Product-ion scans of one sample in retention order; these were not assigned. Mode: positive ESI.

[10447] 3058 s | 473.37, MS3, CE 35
idx|Mass|Abundance
1|455.3725|0.11
2|427.2488|0.10
3|386.3412|0.05
4|376.2986|1.00
5|360.2359|0.55
6|358.0585|0.04
7|342.2762|0.25
8|279.2638|0.21
9|245.0760|0.34
10|217.1268|0.10

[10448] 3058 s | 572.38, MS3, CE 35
idx|Mass|Abundance
1|554.4378|0.21
2|473.3817|1.00
3|441.4347|0.22
4|413.5014|0.06
5|376.3242|0.36
6|373.6576|0.03
7|217.1430|0.02
8|169.2796|0.02

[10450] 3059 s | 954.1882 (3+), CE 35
idx|Mass|Abundance
1|1948.2196|0.19
2|1090.5784|0.29
3|991.5915|0.52
4|971.0528|0.30
5|935.7202|1.00
6|926.9130|0.22
7|921.6021|0.20
8|920.5115|0.99
9|897.7030|0.27
10|886.1682|0.57

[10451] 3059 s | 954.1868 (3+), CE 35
idx|Mass|Abundance
1|1090.6281|0.32
2|991.5849|0.55
3|971.3677|0.45
4|936.1575|0.47
5|935.5351|0.82
6|921.6947|0.38
7|920.5742|1.00
8|897.8776|0.33
9|886.6113|0.34
10|885.9966|0.37

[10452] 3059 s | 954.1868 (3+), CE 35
idx|Mass|Abundance
1|1993.5017|0.18
2|1991.1222|0.76
3|1984.4767|0.61
4|1978.6144|1.00
5|1976.9236|0.75
6|991.6780|0.26
7|971.0342|0.19
8|935.5637|0.42
9|920.5322|0.61
10|886.0482|0.27

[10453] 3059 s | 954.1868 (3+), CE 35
idx|Mass|Abundance
1|1999.0867|0.42
2|1985.6838|0.59
3|1953.6649|0.37
4|1912.8207|0.49
5|991.5694|0.48
6|971.4871|0.39
7|935.8494|1.00
8|921.5215|0.51
9|920.5104|0.94
10|886.7047|0.56

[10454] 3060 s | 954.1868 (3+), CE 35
idx|Mass|Abundance
1|1963.0364|0.36
2|1951.3367|0.36
3|1950.5844|0.47
4|1949.0551|0.35
5|991.6406|0.41
6|936.7906|0.37
7|935.9236|1.00
8|921.5820|0.43
9|920.6130|0.62
10|898.1427|0.42

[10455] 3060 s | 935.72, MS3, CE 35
idx|Mass|Abundance
1|921.6252|1.00
2|918.7492|0.40
3|917.9236|0.80
4|913.0052|0.34
5|886.1099|0.89
6|878.9821|0.86
7|877.7516|0.35
8|870.2138|0.47
9|812.7090|0.37
10|720.5641|0.37

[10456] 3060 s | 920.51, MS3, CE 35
idx|Mass|Abundance
1|902.6089|0.27
2|774.6293|0.20
3|746.2700|0.15
4|717.3806|0.39
5|689.6202|0.24
6|676.4717|1.00
7|658.2563|0.26
8|570.3995|0.20
9|548.4920|0.14
10|450.5194|0.15

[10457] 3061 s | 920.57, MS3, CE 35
idx|Mass|Abundance
1|902.5960|0.39
2|774.2031|0.16
3|717.4977|0.36
4|699.2891|0.15
5|689.2501|0.10
6|676.5582|1.00
7|658.4281|0.27
8|570.4571|0.20
9|548.2441|0.12
10|473.3754|0.12

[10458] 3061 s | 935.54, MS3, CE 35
idx|Mass|Abundance
1|921.4754|0.51
2|918.1380|1.00
3|912.6722|0.31
4|903.4445|0.29
5|865.1617|0.40
6|862.1909|0.28
7|766.7743|0.27
8|713.7336|0.32
9|567.2280|0.28
10|355.7536|0.29

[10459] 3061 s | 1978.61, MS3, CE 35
idx|Mass|Abundance
1|1960.3713|0.22
2|1950.4087|0.29
3|1938.5374|0.25
4|1931.7754|0.20
5|1930.4089|0.37
6|1926.1091|0.28
7|1919.6604|0.23
8|1909.6865|1.00
9|1901.8572|0.17
10|1890.4812|0.19

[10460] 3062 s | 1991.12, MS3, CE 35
idx|Mass|Abundance
1|1986.8401|0.55
2|1984.9890|0.60
3|1983.8342|0.38
4|1977.7822|0.38
5|1974.0820|0.41
6|1948.4102|1.00
7|1922.1370|0.68
8|1919.1553|0.85
9|1917.7019|0.72
10|1909.7861|0.49

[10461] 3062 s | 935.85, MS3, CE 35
idx|Mass|Abundance
1|926.8183|0.38
2|921.8177|0.74
3|918.2395|1.00
4|912.9813|0.30
5|886.1788|0.69
6|879.5773|0.26
7|878.9724|0.63
8|877.2771|0.28
9|871.0707|0.38
10|870.2820|0.58

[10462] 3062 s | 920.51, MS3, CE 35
idx|Mass|Abundance
1|902.5100|0.29
2|823.6392|0.13
3|792.2203|0.19
4|774.6660|0.16
5|717.4725|0.47
6|676.5707|1.00
7|658.3547|0.25
8|570.2633|0.26
9|450.2845|0.14
10|326.1208|0.15

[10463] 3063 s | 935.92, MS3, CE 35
idx|Mass|Abundance
1|926.7767|0.28
2|922.0966|1.00
3|921.2977|0.31
4|919.2680|0.19
5|918.4557|0.58
6|913.6739|0.26
7|912.6774|0.28
8|886.1093|0.45
9|878.9561|0.33
10|870.6107|0.46

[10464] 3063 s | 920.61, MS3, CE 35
idx|Mass|Abundance
1|902.9517|0.08
2|902.3375|0.15
3|792.4036|0.19
4|774.4886|0.11
5|717.5220|0.31
6|676.4294|1.00
7|658.4285|0.15
8|600.5286|0.09
9|425.2288|0.13
10|326.3248|0.13

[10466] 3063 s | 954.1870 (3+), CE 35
idx|Mass|Abundance
1|1995.7068|0.20
2|1090.5876|0.34
3|991.5506|0.59
4|971.2110|0.28
5|936.2590|0.22
6|935.5573|0.86
7|921.5605|0.18
8|920.5548|1.00
9|897.8602|0.30
10|886.1767|0.60

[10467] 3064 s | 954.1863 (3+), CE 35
idx|Mass|Abundance
1|1934.7738|0.25
2|1090.6196|0.23
3|991.5783|0.44
4|971.2348|0.33
5|935.7288|1.00
6|926.8531|0.22
7|921.6205|0.31
8|920.5427|0.85
9|897.7874|0.22
10|886.0240|0.36

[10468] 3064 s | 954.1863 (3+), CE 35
idx|Mass|Abundance
1|1995.6805|0.36
2|1978.7902|0.27
3|1962.3625|0.61
4|1946.8666|0.38
5|1090.6986|0.35
6|991.5920|0.51
7|971.0827|0.44
8|935.5562|0.97
9|920.5906|1.00
10|885.9979|0.57

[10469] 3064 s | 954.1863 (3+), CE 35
idx|Mass|Abundance
1|1971.3741|0.46
2|1090.6432|0.22
3|992.6382|0.22
4|991.5562|0.40
5|971.3246|0.29
6|935.7888|1.00
7|921.5945|0.33
8|920.5723|0.69
9|897.9079|0.28
10|886.2541|0.59

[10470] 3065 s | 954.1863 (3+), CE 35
idx|Mass|Abundance
1|1977.8303|0.18
2|992.6386|0.27
3|991.5942|0.36
4|972.2198|0.19
5|936.3426|1.00
6|935.5983|0.29
7|921.5958|0.55
8|920.6068|0.63
9|898.5809|0.18
10|886.4423|0.44

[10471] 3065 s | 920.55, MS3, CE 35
idx|Mass|Abundance
1|902.4901|0.48
2|792.4685|0.20
3|774.3661|0.16
4|717.2563|0.48
5|676.4547|1.00
6|658.3347|0.16
7|570.4630|0.17
8|548.3818|0.11
9|351.3379|0.18
10|326.1500|0.15

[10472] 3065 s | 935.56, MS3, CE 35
idx|Mass|Abundance
1|926.8021|0.46
2|921.6692|0.89
3|917.9310|1.00
4|886.0375|0.94
5|879.0813|0.49
6|870.1614|0.60
7|863.3899|0.24
8|823.0016|0.31
9|730.6133|0.30
10|454.3403|0.26

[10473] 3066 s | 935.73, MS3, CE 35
idx|Mass|Abundance
1|924.7020|0.28
2|921.6985|0.89
3|917.9158|1.00
4|913.3401|0.36
5|885.8791|0.45
6|879.0853|0.56
7|870.5389|0.35
8|862.1056|0.31
9|853.4255|0.30
10|789.8554|0.28

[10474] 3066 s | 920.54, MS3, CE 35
idx|Mass|Abundance
1|902.5634|0.48
2|792.4657|0.15
3|774.2243|0.13
4|717.4479|0.47
5|676.4614|1.00
6|658.5102|0.16
7|570.2499|0.24
8|450.4066|0.06
9|425.5439|0.07
10|326.3780|0.07

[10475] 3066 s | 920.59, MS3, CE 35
idx|Mass|Abundance
1|902.4641|0.21
2|792.5906|0.20
3|717.6235|0.36
4|689.4272|0.15
5|676.5282|1.00
6|658.5217|0.24
7|600.2952|0.16
8|473.4166|0.14
9|453.3605|0.13
10|325.9260|0.09

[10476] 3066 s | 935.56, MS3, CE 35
idx|Mass|Abundance
1|921.6610|1.00
2|918.5477|0.14
3|904.2209|0.11
4|886.1367|0.23
5|879.1885|0.28
6|870.9990|0.11
7|870.0643|0.11
8|851.2081|0.12
9|788.8478|0.10
10|652.1422|0.10

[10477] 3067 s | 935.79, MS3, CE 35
idx|Mass|Abundance
1|921.7754|1.00
2|918.4241|0.34
3|913.2766|0.34
4|890.7366|0.29
5|886.2450|0.36
6|879.1254|0.41
7|877.9003|0.55
8|871.1302|0.28
9|870.3699|0.39
10|850.6163|0.36

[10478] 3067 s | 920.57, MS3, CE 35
idx|Mass|Abundance
1|902.3904|0.24
2|792.4372|0.19
3|774.3792|0.19
4|717.4816|0.47
5|689.4070|0.21
6|676.3964|1.00
7|658.2089|0.20
8|570.4924|0.20
9|548.3604|0.10
10|326.2752|0.09

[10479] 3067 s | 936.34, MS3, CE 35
idx|Mass|Abundance
1|926.8846|0.47
2|922.1362|1.00
3|919.7191|0.23
4|918.9027|0.52
5|918.0308|0.24
6|886.5110|0.46
7|879.8022|0.55
8|870.9528|0.30
9|863.2232|0.21
10|739.7917|0.20

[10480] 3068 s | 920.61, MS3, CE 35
idx|Mass|Abundance
1|902.5032|0.44
2|823.6863|0.11
3|792.3066|0.09
4|774.5071|0.21
5|717.4488|0.26
6|676.4742|1.00
7|658.5463|0.18
8|575.2225|0.09
9|570.4586|0.22
10|326.2910|0.10

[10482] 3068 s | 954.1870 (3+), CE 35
idx|Mass|Abundance
1|1990.0299|0.30
2|992.6411|0.32
3|991.6208|0.38
4|971.7817|0.30
5|936.7661|0.35
6|935.9392|1.00
7|921.5867|0.48
8|920.5257|0.74
9|898.2343|0.29
10|886.4384|0.56

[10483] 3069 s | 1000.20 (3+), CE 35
idx|Mass|Abundance
1|1991.2130|1.00
2|1985.5316|0.55
3|1979.1746|0.28
4|1976.5266|0.33
5|1968.7218|0.59
6|1965.6256|0.84
7|1937.0831|0.64
8|1927.1212|0.37
9|1103.7100|0.44
10|1068.1970|0.42

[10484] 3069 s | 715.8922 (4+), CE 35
idx|Mass|Abundance
1|1999.0558|0.67
2|1994.0233|0.32
3|1989.7341|0.58
4|1962.8590|0.31
5|1950.2687|1.00
6|971.2234|0.89
7|920.5502|0.57
8|647.8906|0.43
9|624.1718|0.28
10|460.8985|0.43

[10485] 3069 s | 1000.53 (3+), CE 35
idx|Mass|Abundance
1|1997.7996|0.14
2|1955.7684|0.14
3|1951.7532|0.09
4|1919.2711|0.19
5|1225.9119|0.22
6|1103.8020|0.87
7|1068.3853|1.00
8|975.1240|0.09
9|863.4664|0.26
10|792.3906|0.23

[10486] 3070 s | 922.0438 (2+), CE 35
idx|Mass|Abundance
1|1837.3523|0.20
2|1193.5095|0.04
3|1145.7137|1.00
4|1127.7241|0.08
5|1046.7550|0.11
6|894.5916|0.04
7|864.6047|0.18
8|797.5694|0.07
9|698.5586|0.56
10|583.4233|0.19

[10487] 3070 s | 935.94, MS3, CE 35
idx|Mass|Abundance
1|922.3110|0.85
2|921.5606|1.00
3|918.3781|0.91
4|913.4316|0.60
5|886.4099|0.93
6|879.6027|0.68
7|879.0026|0.98
8|872.2584|0.54
9|870.4007|0.70
10|862.4860|0.44

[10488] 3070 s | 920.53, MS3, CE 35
idx|Mass|Abundance
1|902.5209|0.38
2|792.3891|0.13
3|717.4593|0.59
4|689.3563|0.08
5|676.5229|1.00
6|658.5140|0.12
7|570.4207|0.22
8|542.4368|0.08
9|450.4755|0.15
10|326.1611|0.12

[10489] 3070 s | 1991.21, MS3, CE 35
idx|Mass|Abundance
1|1987.6521|0.43
2|1985.9438|0.16
3|1983.8403|1.00
4|1976.5957|0.24
5|1974.4631|0.33
6|1971.0315|0.52
7|1967.8909|0.42
8|1952.0271|0.22
9|1926.7537|0.31
10|1863.2847|0.24

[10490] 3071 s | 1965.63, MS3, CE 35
idx|Mass|Abundance
1|1958.7844|0.25
2|1953.6858|0.58
3|1952.7273|0.97
4|1947.1882|0.69
5|1940.5276|0.95
6|1933.5208|0.61
7|1925.1733|1.00
8|1921.6013|0.35
9|1877.9817|0.23
10|1871.0549|0.27

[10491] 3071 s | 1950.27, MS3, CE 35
idx|Mass|Abundance
1|1947.5840|0.41
2|1945.2607|0.35
3|1931.1218|0.34
4|1919.5847|0.54
5|1916.1343|0.16
6|1893.1533|0.29
7|1891.0017|0.18
8|1883.5930|0.15
9|1875.1755|1.00
10|1798.9009|0.18

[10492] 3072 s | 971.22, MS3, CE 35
idx|Mass|Abundance
1|957.0873|0.48
2|954.0762|0.30
3|953.1877|0.29
4|914.6804|1.00
5|907.6159|0.33
6|897.5289|0.47
7|839.6591|0.31
8|823.9766|0.37
9|814.8543|0.28
10|303.6526|0.34

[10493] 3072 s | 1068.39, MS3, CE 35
idx|Mass|Abundance
1|1059.6306|0.51
2|1054.8496|0.36
3|1054.0691|0.40
4|1050.9331|1.00
5|1045.4270|0.23
6|1018.9744|0.50
7|1011.8730|0.77
8|1004.4260|0.20
9|997.8372|0.18
10|891.1353|0.23

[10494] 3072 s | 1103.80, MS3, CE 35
idx|Mass|Abundance
1|1095.1829|0.29
2|1090.1633|0.80
3|1089.5505|0.37
4|1086.5256|1.00
5|1081.3678|0.43
6|1080.6283|0.38
7|1054.3525|0.53
8|1047.8220|0.31
9|1046.9634|0.62
10|991.4219|0.22

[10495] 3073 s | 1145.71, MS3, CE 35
idx|Mass|Abundance
1|1127.7181|1.00
2|1117.5979|0.34
3|1101.9148|0.21
4|1046.6920|0.09
5|1032.6483|0.45
6|949.6672|0.07
7|933.7307|0.13
8|834.4795|0.13
9|620.4630|0.13
10|508.2522|0.10

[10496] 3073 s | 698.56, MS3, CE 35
idx|Mass|Abundance
1|681.1752|0.08
2|601.4243|0.16
3|583.3640|1.00
4|566.3853|0.19
5|565.4677|0.15
6|455.2776|0.14
7|453.2355|0.12
8|427.4188|0.07
9|425.1949|0.12
10|342.2560|0.09

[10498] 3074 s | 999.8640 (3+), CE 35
idx|Mass|Abundance
1|1992.0477|0.44
2|1984.9836|0.26
3|1980.4152|0.19
4|1959.2389|0.18
5|1954.5597|0.18
6|1225.6616|0.18
7|1103.7437|0.73
8|1068.2156|1.00
9|863.4418|0.40
10|792.5360|0.22

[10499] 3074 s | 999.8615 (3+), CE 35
idx|Mass|Abundance
1|1977.8842|0.19
2|1962.1439|0.13
3|1945.6160|0.06
4|1930.3762|0.07
5|1225.9980|0.20
6|1103.8945|0.96
7|1068.3856|1.00
8|864.5233|0.06
9|863.4287|0.24
10|792.4421|0.27

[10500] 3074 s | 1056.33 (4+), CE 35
idx|Mass|Abundance
1|1994.8153|0.88
2|1991.6165|0.49
3|1985.2751|1.00
4|1973.6512|0.41
5|1969.9343|0.69
6|1968.0319|0.26
7|1961.4315|0.31
8|1957.2742|0.43
9|1954.9196|0.63
10|1869.1029|0.23

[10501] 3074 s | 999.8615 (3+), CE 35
idx|Mass|Abundance
1|1998.9371|1.00
2|1998.2767|0.26
3|1986.7465|0.28
4|1985.2605|0.40
5|1980.5153|0.31
6|1971.2357|0.27
7|1959.7111|0.36
8|1955.4198|0.41
9|1911.5111|0.60
10|1877.3937|0.28

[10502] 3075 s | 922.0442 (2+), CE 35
idx|Mass|Abundance
1|1844.0721|0.06
2|1807.2828|0.05
3|1599.9307|0.07
4|1145.6727|1.00
5|1046.6758|0.14
6|864.5112|0.20
7|797.4380|0.07
8|698.4481|0.61
9|682.4973|0.06
10|583.4155|0.19

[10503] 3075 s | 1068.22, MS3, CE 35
idx|Mass|Abundance
1|1059.1943|0.38
2|1054.2762|0.47
3|1051.2679|0.64
4|1050.5603|0.57
5|1018.7467|0.72
6|1011.5925|1.00
7|1002.2969|0.53
8|995.3975|0.65
9|991.8271|0.37
10|954.5221|0.55

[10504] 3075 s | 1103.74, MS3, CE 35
idx|Mass|Abundance
1|1089.5853|1.00
2|1086.4243|0.73
3|1081.2216|0.43
4|1072.4861|0.33
5|1047.6901|0.22
6|1039.8497|0.20
7|1038.4058|0.48
8|1018.8215|0.44
9|872.5265|0.30
10|680.0673|0.25

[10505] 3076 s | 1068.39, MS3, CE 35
idx|Mass|Abundance
1|1054.3273|0.91
2|1050.9027|1.00
3|1045.5446|0.35
4|1038.0348|0.20
5|1018.6218|0.29
6|1011.8975|0.91
7|1003.0588|0.23
8|983.2578|0.27
9|945.2527|0.22
10|890.2949|0.25

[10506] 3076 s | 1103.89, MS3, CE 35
idx|Mass|Abundance
1|1095.1382|0.21
2|1089.9229|1.00
3|1086.3990|0.28
4|1081.4553|0.62
5|1059.8477|0.23
6|1054.6407|0.21
7|1047.3740|0.99
8|1046.2089|0.26
9|954.3016|0.34
10|943.7019|0.23

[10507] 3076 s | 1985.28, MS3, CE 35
idx|Mass|Abundance
1|1978.4104|0.27
2|1975.7373|1.00
3|1971.2952|0.86
4|1964.1892|0.08
5|1961.8230|0.08
6|1959.2952|0.34
7|1923.8357|0.15
8|1921.9456|0.20
9|1914.9480|0.21
10|1873.3713|0.09

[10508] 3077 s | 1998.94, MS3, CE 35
idx|Mass|Abundance
1|1994.3535|0.24
2|1992.7334|0.51
3|1989.6035|1.00
4|1986.6426|0.52
5|1984.3589|0.53
6|1973.6960|0.28
7|1969.0618|0.23
8|1963.4255|0.81
9|1961.6296|0.30
10|1843.6824|0.53

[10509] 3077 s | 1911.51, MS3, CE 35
idx|Mass|Abundance
1|1907.8098|0.53
2|1906.5603|0.38
3|1904.4421|0.34
4|1903.3923|0.44
5|1896.8201|0.18
6|1891.4758|0.27
7|1884.8433|0.17
8|1880.1633|1.00
9|1844.9900|0.18
10|1827.9324|0.19

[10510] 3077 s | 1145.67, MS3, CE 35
idx|Mass|Abundance
1|1127.7188|1.00
2|1117.7473|0.24
3|1031.6836|0.08
4|838.5343|0.11
5|625.2028|0.13
6|622.4381|0.19
7|620.3677|0.12
8|520.3324|0.09
9|519.5292|0.10
10|427.1733|0.07

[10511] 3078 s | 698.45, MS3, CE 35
idx|Mass|Abundance
1|601.1878|0.88
2|583.9728|0.18
3|583.3716|1.00
4|427.5232|0.38

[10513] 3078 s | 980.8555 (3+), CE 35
idx|Mass|Abundance
1|1964.2474|0.08
2|1944.7904|0.03
3|1225.8556|0.26
4|1103.8361|1.00
5|1068.3286|0.92
6|1018.7117|0.09
7|926.0656|0.06
8|806.4708|0.28
9|735.4271|0.24
10|491.3596|0.03

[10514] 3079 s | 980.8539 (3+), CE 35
idx|Mass|Abundance
1|1927.0208|0.06
2|1226.0060|0.27
3|1103.9520|0.96
4|1068.4196|1.00
5|1018.8679|0.10
6|926.0220|0.05
7|807.4617|0.05
8|806.4684|0.23
9|736.4399|0.05
10|735.4088|0.23

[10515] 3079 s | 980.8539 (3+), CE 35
idx|Mass|Abundance
1|1995.5417|0.40
2|1992.8234|0.53
3|1956.4285|0.18
4|1947.4818|0.23
5|1225.7097|0.30
6|1103.6810|0.97
7|1068.1831|1.00
8|1018.7480|0.18
9|806.3730|0.35
10|735.4286|0.26

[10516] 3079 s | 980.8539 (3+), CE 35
idx|Mass|Abundance
1|1992.8439|0.70
2|1987.2645|0.12
3|1226.0946|0.20
4|1104.3870|0.57
5|1103.7310|0.51
6|1069.2350|0.16
7|1068.4496|1.00
8|807.4510|0.08
9|806.4132|0.26
10|735.4414|0.24

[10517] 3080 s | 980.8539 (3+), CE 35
idx|Mass|Abundance
1|1986.2740|0.13
2|1977.8234|0.20
3|1226.1896|0.23
4|1104.8606|0.45
5|1104.0978|1.00
6|1069.3475|0.44
7|1068.6008|0.95
8|807.4783|0.14
9|806.4661|0.26
10|735.4343|0.26

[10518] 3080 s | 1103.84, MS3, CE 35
idx|Mass|Abundance
1|1095.0316|0.14
2|1090.4056|0.20
3|1089.6907|1.00
4|1086.7921|0.42
5|1086.1362|0.33
6|1081.0159|0.82
7|1054.0435|0.28
8|1047.3063|0.38
9|1018.5199|0.18
10|878.3416|0.15

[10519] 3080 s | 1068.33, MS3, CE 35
idx|Mass|Abundance
1|1054.1652|0.92
2|1051.2690|0.44
3|1050.5859|0.54
4|1045.4741|0.44
5|1018.7400|0.49
6|1012.6678|0.26
7|1011.7478|1.00
8|1003.8875|0.38
9|1002.8293|0.18
10|919.2899|0.35

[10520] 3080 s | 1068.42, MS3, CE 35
idx|Mass|Abundance
1|1054.3656|1.00
2|1051.6470|0.23
3|1050.9077|0.66
4|1045.8157|0.32
5|1037.5182|0.19
6|1018.7644|0.14
7|1012.7721|0.15
8|1011.8059|0.85
9|1003.7329|0.25
10|997.6201|0.16

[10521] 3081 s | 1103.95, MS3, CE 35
idx|Mass|Abundance
1|1089.9241|1.00
2|1086.8762|0.56
3|1086.0481|0.30
4|1081.8541|0.26
5|1080.8441|0.33
6|1054.1924|0.49
7|1048.2943|0.26
8|1047.3385|0.59
9|1039.6016|0.23
10|1018.6143|0.18

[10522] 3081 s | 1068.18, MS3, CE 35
idx|Mass|Abundance
1|1059.1992|0.45
2|1054.1294|1.00
3|1051.4358|0.40
4|1050.5431|0.53
5|1045.4489|0.75
6|1037.0356|0.35
7|1018.6769|0.39
8|1011.7683|0.50
9|955.2338|0.31
10|891.5745|0.31

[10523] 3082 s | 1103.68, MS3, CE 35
idx|Mass|Abundance
1|1089.6805|0.80
2|1086.4939|1.00
3|1080.8436|0.52
4|1055.3336|0.22
5|1054.1648|0.44
6|1048.1564|0.22
7|1047.1993|0.37
8|1045.7258|0.25
9|1039.5986|0.33
10|1018.5231|0.43

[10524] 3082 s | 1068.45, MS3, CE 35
idx|Mass|Abundance
1|1054.3235|1.00
2|1051.2736|0.24
3|1050.5726|0.29
4|1046.2654|0.16
5|1045.5649|0.33
6|1019.2273|0.19
7|1011.7800|0.82
8|994.9641|0.18
9|985.7111|0.17
10|919.3997|0.31

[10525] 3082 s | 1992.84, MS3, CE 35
idx|Mass|Abundance
1|1988.1873|0.14
2|1984.8794|0.13
3|1983.4475|0.37
4|1982.0730|1.00
5|1979.8196|0.12
6|1977.7871|0.19
7|1972.4341|0.26
8|1960.3723|0.19
9|1957.0984|0.11
10|1891.0093|0.10

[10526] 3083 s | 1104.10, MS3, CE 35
idx|Mass|Abundance
1|1090.8851|0.27
2|1090.0704|0.53
3|1087.7542|0.27
4|1086.8696|1.00
5|1081.7327|0.52
6|1054.5450|0.36
7|1048.1382|0.23
8|1047.3943|0.54
9|1039.1272|0.21
10|1019.2733|0.29

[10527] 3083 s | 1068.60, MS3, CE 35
idx|Mass|Abundance
1|1054.5223|1.00
2|1051.7954|0.46
3|1050.9434|0.55
4|1045.9949|0.38
5|1019.0796|0.34
6|1012.7219|0.26
7|1011.9688|0.94
8|1009.9761|0.19
9|1002.9573|0.28
10|983.7910|0.21

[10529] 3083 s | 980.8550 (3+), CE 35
idx|Mass|Abundance
1|1993.8616|0.04
2|1980.4813|0.13
3|1975.9602|0.07
4|1225.8298|0.26
5|1104.3210|0.19
6|1103.6882|0.92
7|1068.2852|1.00
8|1018.6515|0.07
9|806.4226|0.30
10|735.4424|0.25

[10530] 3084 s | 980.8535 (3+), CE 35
idx|Mass|Abundance
1|1995.5476|0.24
2|1971.9044|0.11
3|1959.6311|0.07
4|1225.9768|0.25
5|1103.9408|0.95
6|1068.4275|1.00
7|1018.7928|0.10
8|807.4651|0.06
9|806.3855|0.26
10|735.4230|0.23

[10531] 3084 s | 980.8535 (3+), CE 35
idx|Mass|Abundance
1|1986.4406|0.13
2|1980.0558|0.14
3|1978.7147|0.23
4|1906.1322|0.12
5|1225.7393|0.27
6|1103.6970|0.98
7|1068.2435|1.00
8|1018.6259|0.09
9|806.4603|0.27
10|735.4525|0.24

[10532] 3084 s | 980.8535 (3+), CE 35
idx|Mass|Abundance
1|1978.3660|0.26
2|1970.3512|0.12
3|1940.8539|0.18
4|1226.1030|0.18
5|1104.3899|0.77
6|1103.6582|0.47
7|1069.2737|0.19
8|1068.4385|1.00
9|806.4567|0.23
10|735.4019|0.23

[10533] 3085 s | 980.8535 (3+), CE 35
idx|Mass|Abundance
1|1226.8187|0.23
2|1226.1353|0.18
3|1104.8712|0.60
4|1104.1416|0.91
5|1069.3408|0.52
6|1068.6061|1.00
7|807.5098|0.16
8|806.4619|0.24
9|736.4293|0.15
10|735.4139|0.26

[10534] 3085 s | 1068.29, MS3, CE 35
idx|Mass|Abundance
1|1059.8594|0.20
2|1054.2109|1.00
3|1050.9133|0.92
4|1045.6146|0.28
5|1037.1914|0.23
6|1018.7460|0.45
7|1012.3936|0.23
8|1011.6171|0.61
9|997.7766|0.15
10|919.2196|0.16

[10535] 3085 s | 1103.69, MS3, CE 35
idx|Mass|Abundance
1|1089.6664|1.00
2|1086.8514|0.44
3|1086.1094|0.43
4|1082.1565|0.16
5|1081.2192|0.49
6|1054.1656|0.19
7|1048.0996|0.29
8|1047.0991|0.45
9|1039.7717|0.15
10|1018.7395|0.40

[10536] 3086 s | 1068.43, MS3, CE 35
idx|Mass|Abundance
1|1059.8994|0.15
2|1054.7709|0.60
3|1054.0732|0.48
4|1051.7866|0.12
5|1050.8894|0.69
6|1045.8126|0.40
7|1018.8380|0.39
8|1011.8055|1.00
9|1003.5769|0.18
10|983.4265|0.17

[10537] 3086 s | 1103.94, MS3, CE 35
idx|Mass|Abundance
1|1090.3010|0.34
2|1089.6636|0.78
3|1086.6764|0.63
4|1086.0240|1.00
5|1081.7478|0.40
6|1081.0281|0.89
7|1054.3270|0.63
8|1047.3918|0.90
9|1038.4586|0.35
10|1018.8645|0.52

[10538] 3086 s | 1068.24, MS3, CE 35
idx|Mass|Abundance
1|1054.2208|1.00
2|1051.4065|0.23
3|1050.7559|0.51
4|1045.6387|0.54
5|1037.2039|0.19
6|1018.8479|0.20
7|1011.6790|0.77
8|1010.1454|0.34
9|1002.8396|0.18
10|889.8308|0.20

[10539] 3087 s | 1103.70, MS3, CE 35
idx|Mass|Abundance
1|1089.7053|1.00
2|1086.8792|0.37
3|1086.1558|0.68
4|1054.2544|0.33
5|1048.2141|0.34
6|1047.2213|1.00
7|1039.8594|0.53
8|1039.0632|0.41
9|1018.7302|0.59
10|954.7561|0.31

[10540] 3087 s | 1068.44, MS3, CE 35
idx|Mass|Abundance
1|1054.7662|0.51
2|1054.1613|0.49
3|1051.4211|0.62
4|1050.5371|0.41
5|1046.3287|0.29
6|1045.5397|0.30
7|1018.8092|0.42
8|1011.9584|1.00
9|1003.9423|0.27
10|919.1378|0.33

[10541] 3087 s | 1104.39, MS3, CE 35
idx|Mass|Abundance
1|1095.1268|0.50
2|1090.7463|0.26
3|1089.9006|1.00
4|1087.2156|0.35
5|1086.4102|0.79
6|1081.7439|0.64
7|1080.9492|0.29
8|1054.3947|0.58
9|1048.5752|0.26
10|1047.3550|0.77

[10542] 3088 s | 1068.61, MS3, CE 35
idx|Mass|Abundance
1|1055.0042|0.86
2|1054.3375|0.59
3|1051.3031|0.97
4|1045.9186|0.45
5|1019.7084|0.24
6|1018.8694|0.49
7|1012.1965|1.00
8|1010.8915|0.24
9|1004.7340|0.22
10|919.5637|0.25

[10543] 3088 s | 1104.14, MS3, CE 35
idx|Mass|Abundance
1|1090.0526|1.00
2|1087.3652|0.50
3|1086.5576|0.61
4|1081.4224|0.56
5|1068.7529|0.24
6|1054.4125|0.42
7|1048.3279|0.24
8|1047.4376|0.79
9|1039.4692|0.21
10|1019.0977|0.44

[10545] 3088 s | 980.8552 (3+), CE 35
idx|Mass|Abundance
1|1999.3660|0.07
2|1986.5087|0.06
3|1973.2225|0.04
4|1225.8674|0.25
5|1103.8074|0.98
6|1068.3188|1.00
7|1018.6841|0.10
8|925.9790|0.05
9|806.4287|0.27
10|735.4115|0.25

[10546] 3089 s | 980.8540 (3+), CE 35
idx|Mass|Abundance
1|1999.7782|0.07
2|1987.9640|0.07
3|1985.7042|0.11
4|1949.4530|0.12
5|1225.9987|0.25
6|1103.9408|1.00
7|1068.4026|0.96
8|1018.8153|0.09
9|806.4635|0.25
10|735.3944|0.22

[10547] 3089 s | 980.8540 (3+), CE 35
idx|Mass|Abundance
1|1998.5870|0.42
2|1993.6805|0.31
3|1984.6965|0.36
4|1963.6682|0.42
5|1950.5001|0.31
6|1932.7274|0.35
7|1900.5110|0.85
8|1103.7722|1.00
9|1068.1749|0.91
10|806.4391|0.30

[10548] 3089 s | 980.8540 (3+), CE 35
idx|Mass|Abundance
1|1962.9247|0.13
2|1225.9998|0.26
3|1104.8153|0.14
4|1103.9795|1.00
5|1068.8281|0.63
6|1068.1831|0.49
7|1018.8755|0.10
8|806.4578|0.25
9|736.5053|0.09
10|735.4302|0.23

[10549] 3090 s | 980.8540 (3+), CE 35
idx|Mass|Abundance
1|1226.1952|0.24
2|1104.8192|0.38
3|1104.1030|0.92
4|1068.9813|1.00
5|1068.2871|0.30
6|1019.0605|0.12
7|807.5320|0.12
8|806.4639|0.25
9|736.4631|0.12
10|735.4357|0.20

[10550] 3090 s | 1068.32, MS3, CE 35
idx|Mass|Abundance
1|1054.2654|1.00
2|1051.2397|0.53
3|1050.5192|0.28
4|1045.5576|0.33
5|1018.6824|0.21
6|1011.6758|0.78
7|1010.1847|0.14
8|1003.3383|0.17
9|994.7811|0.27
10|891.5806|0.15

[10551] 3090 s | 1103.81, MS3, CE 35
idx|Mass|Abundance
1|1095.0194|0.19
2|1089.7897|1.00
3|1086.7651|0.27
4|1086.0616|0.28
5|1081.0000|0.57
6|1054.4248|0.59
7|1047.1996|0.82
8|1038.5547|0.19
9|1018.7651|0.26
10|991.0725|0.26

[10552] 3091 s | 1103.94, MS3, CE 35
idx|Mass|Abundance
1|1089.9167|1.00
2|1086.6561|0.48
3|1086.0547|0.26
4|1081.0232|0.26
5|1072.5413|0.16
6|1054.7749|0.16
7|1054.1200|0.29
8|1047.7601|0.33
9|1046.9084|0.18
10|1040.1544|0.15

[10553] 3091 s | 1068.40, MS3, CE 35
idx|Mass|Abundance
1|1059.4314|0.15
2|1054.3743|1.00
3|1050.9124|0.73
4|1046.2202|0.20
5|1045.5884|0.22
6|1019.2554|0.24
7|1018.6506|0.28
8|1011.9799|0.69
9|1011.3345|0.22
10|1003.9741|0.18

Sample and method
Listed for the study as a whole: food metagenome, blank sample
Acquired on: LTQ-FT (Thermo Fisher Scientific)
This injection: food: Cheese (Parmesan); organism: food metagenome
Dataset: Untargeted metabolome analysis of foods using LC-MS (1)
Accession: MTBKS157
